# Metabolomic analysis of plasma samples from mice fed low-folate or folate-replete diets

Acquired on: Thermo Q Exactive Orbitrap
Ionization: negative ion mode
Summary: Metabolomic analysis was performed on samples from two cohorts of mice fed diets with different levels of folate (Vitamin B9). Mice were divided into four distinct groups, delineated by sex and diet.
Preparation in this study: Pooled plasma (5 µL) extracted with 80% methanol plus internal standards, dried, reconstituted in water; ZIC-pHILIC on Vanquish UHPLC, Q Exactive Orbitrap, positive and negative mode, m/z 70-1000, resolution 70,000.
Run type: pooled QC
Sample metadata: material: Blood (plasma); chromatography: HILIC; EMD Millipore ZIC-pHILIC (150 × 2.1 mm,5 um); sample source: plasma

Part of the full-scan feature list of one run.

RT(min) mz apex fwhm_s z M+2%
10.38 310.903 1.9e5 23 - -
10.38 325.114 4.3e4 13 - -
10.38 296.039 3.9e4 19 - -
10.40 173.958 3.8e5 24 1 -
10.40 175.025 3.4e5 10 1 -
10.40 193.036 3.1e5 13 - -
10.40 292.892 2.9e5 23 - -
10.40 233.925 1.5e5 27 - -
10.40 251.004 1.3e5 12 - -
10.40 328.982 8.1e4 11 - -
10.40 370.870 5.7e4 27 - -
10.40 406.903 5.4e4 44 - -
10.42 222.008 1.8e5 11 - -
10.42 96.970 1.2e5 17 - -
10.42 293.891 7.5e4 21 - -
10.42 197.958 5.4e4 70 - -
10.42 250.008 4.2e4 11 - -
10.42 324.946 3.9e4 11 - -
10.44 276.932 9.1e4 42 - -
10.44 168.991 5.5e4 12 - -
10.46 140.966 9.4e4 38 1 -
10.46 188.940 7.9e4 30 - -
10.46 280.903 6.3e4 30 - -
10.46 246.930 6.3e4 20 - -
10.46 206.047 6.2e4 38 - -
10.46 258.039 5.0e4 12 - -
10.46 140.978 5.0e4 27 - -
10.46 273.883 4.8e4 30 - -
10.46 192.912 4.1e4 15 - -
10.48 258.921 2.6e5 49 - -
10.48 257.925 7.1e4 42 - -
10.48 358.881 6.9e4 21 - -
10.50 336.899 2.1e5 43 1 20
10.50 179.057 1.4e5 12 - -
10.50 180.959 1.2e5 30 1 18
10.50 162.960 1.1e5 25 - -
10.50 260.024 7.2e4 13 - -
10.50 228.932 6.5e4 26 - -
10.50 204.914 6.3e4 31 - -
10.50 259.921 4.7e4 46 - -
10.50 212.938 4.1e4 20 - -
10.52 298.914 9.5e4 34 1 -
10.52 122.968 8.2e4 45 - -
10.52 71.014 6.7e4 26 - -
10.52 132.985 5.2e4 26 - -
10.52 220.937 5.0e4 38 - -
10.52 152.971 4.9e4 33 - -
10.52 320.896 4.9e4 26 - -
10.52 156.955 4.5e4 24 - -
10.54 205.833 3.0e5 165 - -
10.54 203.835 2.9e5 133 - -
10.54 85.030 2.0e5 27 - -
10.54 442.963 1.9e5 14 1 -
10.54 253.050 1.5e5 10 - -
10.54 194.940 1.2e5 29 - -
10.54 134.973 7.6e4 32 - -
10.54 520.940 6.8e4 15 1 -
10.54 188.987 6.8e4 11 - -
10.54 364.986 5.0e4 17 - -
10.54 313.005 4.5e4 17 - -
10.54 275.032 3.7e4 10 - -
10.56 209.031 3.4e5 15 1 -
10.56 390.982 3.3e5 14 1 7
10.56 198.955 1.7e5 77 - -
10.56 307.152 1.4e5 13 - -
10.56 134.961 1.1e5 36 - -
10.56 389.986 8.0e4 14 - -
10.56 83.014 7.9e4 17 - -
10.56 284.974 7.9e4 14 - -
10.56 231.052 7.5e4 11 - -
10.56 408.993 5.9e4 12 - -
10.56 396.866 5.2e4 37 - -
10.56 460.974 4.6e4 14 - -
10.56 292.768 4.2e4 76 - -
10.58 111.009 2.7e5 19 - -
10.58 294.994 6.3e4 15 - -
10.58 152.981 5.3e4 18 - -
10.58 312.110 3.6e4 11 - -
10.60 233.078 2.8e5 12 1 -
10.60 282.108 9.1e4 13 - -
10.60 255.060 6.0e4 11 - -
10.62 260.126 3.0e5 12 1 -
10.62 99.009 1.9e5 26 - -
10.62 207.830 1.2e5 136 - -
10.62 265.006 7.7e4 11 - -
10.62 145.007 5.6e4 11 - -
10.64 260.999 3.7e5 12 1 11
10.64 243.024 2.8e5 17 - -
10.64 269.013 1.4e5 12 - -
10.64 120.013 1.3e5 13 - -
10.64 335.903 5.2e4 40 - -
10.64 296.764 4.4e4 67 - -
10.64 278.997 4.4e4 12 - -
10.64 246.028 3.8e4 13 - -
10.66 140.012 2.6e5 13 - -
10.66 150.031 2.2e5 7 - -
10.66 300.992 6.3e4 13 - -
10.66 151.985 4.2e4 14 - -
10.66 293.136 3.7e4 17 - -
10.68 272.884 2.8e5 5 - -
10.68 116.929 2.3e5 5 - -
10.68 195.906 1.1e5 5 - -
10.68 227.937 7.1e4 5 - -
10.68 249.027 4.9e4 13 - -
10.68 200.951 4.5e4 4 - -
10.68 272.961 4.0e4 6 - -
10.68 503.162 3.9e4 11 - -
10.68 407.021 3.7e4 6 - -
10.70 344.977 3.6e5 12 1 7
10.70 166.997 3.3e5 11 - -
10.70 396.958 2.1e5 12 1 -
10.70 206.989 1.1e5 9 - -
10.70 313.018 9.2e4 7 - -
10.70 184.995 7.8e4 8 - -
10.70 326.966 7.5e4 11 - -
10.70 78.959 7.3e4 8 - -
10.70 318.980 4.1e4 9 - -
10.72 343.980 1.0e5 11 - -
10.72 296.123 9.9e4 8 - -
10.72 105.038 9.6e4 12 - -
10.72 224.987 7.1e4 8 - -
10.72 474.935 6.1e4 11 - -
10.72 242.913 5.5e4 13 - -
10.72 182.970 4.3e4 9 - -
10.72 244.911 4.2e4 9 - -
10.74 332.993 4.1e4 8 - -
10.76 274.141 3.5e5 11 1 -
10.76 422.954 1.1e5 12 - -
10.76 500.932 4.4e4 8 - -
10.76 286.956 3.7e4 5 - -
10.78 260.089 1.6e5 11 1 -
10.78 201.052 9.7e4 11 - -
10.78 468.960 9.6e4 5 - -
10.78 450.949 8.7e4 6 - -
10.78 335.063 7.5e4 6 - -
10.78 264.973 7.1e4 7 - -
10.78 219.063 4.5e4 7 - -
10.78 224.916 4.3e4 6 - -
10.80 272.884 3.7e5 5 - -
10.80 229.012 2.9e5 18 - -
10.80 116.929 1.8e5 5 - -
10.80 390.869 1.4e5 5 - -
10.80 372.972 1.2e5 6 - -
10.80 239.034 1.1e5 12 - -
10.80 274.003 9.4e4 8 - -
10.80 372.859 7.9e4 6 - -
10.80 236.910 4.4e4 6 - -
10.80 372.119 4.3e4 6 - -
10.80 217.120 3.8e4 8 - -
10.80 323.063 3.8e4 12 - -
10.80 210.008 3.8e4 19 - -
10.80 167.998 3.6e4 9 - -
10.82 193.036 4.3e5 20 1 -
10.82 178.885 2.6e5 5 - -
10.82 330.902 2.0e5 7 - -
10.82 284.948 1.9e5 6 - -
10.82 274.873 1.8e5 4 - -
10.82 259.013 1.8e5 11 - -
10.82 330.954 1.6e5 8 - -
10.82 294.881 1.4e5 6 - -
10.82 261.029 1.1e5 11 - -
10.82 313.891 7.5e4 6 - -
10.82 352.851 7.3e4 4 - -
10.82 408.880 5.5e4 5 - -
10.82 336.994 4.9e4 7 - -
10.82 374.960 4.6e4 7 - -
10.82 355.089 4.2e4 11 - -
10.82 96.966 3.7e4 19 - -
10.84 374.848 2.6e5 13 1 -
10.84 316.877 8.4e4 14 - -
10.84 332.891 7.8e4 11 - -
10.84 198.906 6.9e4 28 - -
10.84 434.814 6.1e4 9 - -
10.84 326.990 5.7e4 9 - -
10.84 224.024 4.7e4 17 - -
10.84 525.994 4.6e4 28 - -
10.86 133.014 3.9e5 5 - -
10.86 333.060 2.2e5 11 1 -
10.86 103.004 1.5e5 11 - -
10.86 298.024 1.3e5 15 - -
10.86 392.858 1.1e5 12 - -
10.86 315.880 1.1e5 14 - -
10.86 256.910 1.0e5 13 - -
10.86 238.899 8.3e4 41 - -
10.86 307.008 7.6e4 9 - -
10.86 376.836 6.5e4 11 - -
10.86 256.918 6.1e4 14 - -
10.86 410.920 5.2e4 6 - -
10.86 510.846 4.9e4 11 - -
10.86 472.822 3.8e4 9 - -
10.86 316.035 3.7e4 12 - -
10.88 296.870 3.1e5 14 - -
10.88 434.865 1.5e5 21 - -
10.88 255.913 1.3e5 19 - -
10.88 237.903 1.0e5 11 - -
10.88 335.880 8.8e4 12 - -
10.88 288.997 8.8e4 11 - -
10.88 357.000 8.4e4 14 - -
10.88 178.940 7.6e4 11 - -
10.88 436.804 5.0e4 11 - -
